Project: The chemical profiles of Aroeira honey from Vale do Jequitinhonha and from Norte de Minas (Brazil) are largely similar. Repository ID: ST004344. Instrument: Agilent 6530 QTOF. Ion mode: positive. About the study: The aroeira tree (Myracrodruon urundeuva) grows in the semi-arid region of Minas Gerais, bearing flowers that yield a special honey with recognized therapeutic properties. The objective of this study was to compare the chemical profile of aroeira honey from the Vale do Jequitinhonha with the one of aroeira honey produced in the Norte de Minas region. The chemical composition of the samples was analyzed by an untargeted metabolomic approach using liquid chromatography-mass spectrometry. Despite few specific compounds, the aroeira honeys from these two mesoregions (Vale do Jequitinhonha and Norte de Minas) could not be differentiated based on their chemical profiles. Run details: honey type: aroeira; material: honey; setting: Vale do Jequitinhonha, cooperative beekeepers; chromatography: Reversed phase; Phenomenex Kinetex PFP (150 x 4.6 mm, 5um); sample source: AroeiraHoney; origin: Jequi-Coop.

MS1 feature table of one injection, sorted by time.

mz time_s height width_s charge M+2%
136.106 709 1.6e3 5 - -
151.107 709 1.5e3 14 - -
185.111 709 1.3e3 8 - -
223.056 709 1.2e3 6 - -
291.111 709 1.1e3 5 - -
246.200 709 4.4e3 4 1 -
209.111 709 4.0e3 6 - -
181.117 709 3.4e3 4 - -
291.190 709 3.1e3 11 - -
111.039 709 2.9e3 5 - -
270.109 709 2.4e3 5 - -
210.115 709 2.0e3 2 - -
153.124 709 2.0e3 5 - -
451.180 709 1.8e3 5 - -
239.121 709 1.2e3 14 - -
441.290 709 1.2e3 11 - -
338.095 709 1.2e3 6 - -
163.107 710 2.2e3 4 - -
355.167 710 1.8e3 8 - -
111.078 710 1.6e3 4 - -
210.142 710 1.5e3 3 - -
133.095 710 1.4e3 19 - -
198.142 710 1.4e3 7 - -
279.115 710 1.2e3 9 - -
243.936 710 1.1e3 15 - -
382.149 710 2.3e3 5 - -
299.085 710 2.2e3 3 - -
210.119 710 2.1e3 3 - -
315.103 710 1.9e3 6 - -
283.108 710 1.9e3 5 - -
281.040 710 1.8e3 11 - -
243.150 710 1.8e3 11 - -
251.120 710 1.4e3 6 - -
263.113 710 1.1e3 4 - -
269.061 710 1.1e3 7 - -
353.145 711 2.9e3 5 1 -
251.019 711 1.4e3 4 - -
141.952 711 1.2e3 13 - -
195.095 711 1.1e3 4 - -
243.025 711 1.1e3 7 - -
282.107 711 5.1e3 5 - -
428.227 711 3.2e3 4 2 -
381.141 711 2.6e3 7 - -
317.112 711 2.4e3 7 - -
154.056 711 2.4e3 5 - -
297.022 711 1.8e3 4 - -
257.102 711 1.8e3 6 - -
195.060 711 1.7e3 5 - -
270.141 711 1.4e3 5 - -
127.031 711 1.4e3 5 - -
223.128 711 1.2e3 3 - -
317.152 711 1.1e3 5 - -
412.170 712 4.7e3 4 1 -
365.110 712 2.7e3 9 - -
449.786 712 2.0e3 33 - -
151.069 712 1.9e3 6 - -
145.095 712 1.1e3 11 - -
275.113 712 3.4e3 4 - -
581.275 712 3.4e3 4 - -
143.059 712 1.2e3 7 - -
148.108 713 4.1e3 84 - -
253.136 713 3.8e3 8 1 -
167.028 713 1.1e3 16 - -
269.132 713 1.1e3 3 - -
365.105 713 3.7e3 10 - -
405.101 713 1.9e3 5 - -
279.058 713 1.7e3 9 - -
261.037 713 1.5e3 8 - -
123.112 713 1.3e3 5 - -
579.290 713 1.3e3 5 - -
923.013 714 5.1e3 11 - -
329.167 714 3.6e3 8 - -
297.234 714 2.4e3 12 - -
161.054 714 2.2e3 11 - -
308.085 714 2.1e3 24 - -
279.154 714 2.0e3 11 - -
337.114 714 1.8e3 6 - -
137.092 714 1.4e3 6 - -
133.058 714 1.2e3 6 - -
367.124 714 1.1e3 4 - -
317.181 714 1.1e3 3 - -
213.143 714 3.6e3 7 - -
235.085 714 1.6e3 6 - -
315.100 714 1.4e3 6 - -
269.096 714 1.2e3 2 - -
299.152 714 1.2e3 13 - -
228.097 715 1.7e3 5 - -
143.055 715 1.2e3 3 - -
128.138 715 1.2e3 19 - -
353.149 715 1.1e3 5 - -
110.003 715 3.2e3 14 - -
118.913 715 2.3e3 8 - -
241.939 715 2.3e3 8 - -
150.122 715 1.3e3 25 - -
165.049 715 1.2e3 14 - -
350.223 715 1.1e3 2 - -
367.061 716 3.8e3 50 - -
149.054 716 2.8e3 5 - -
393.292 716 2.3e3 17 - -
119.080 716 1.6e3 9 - -
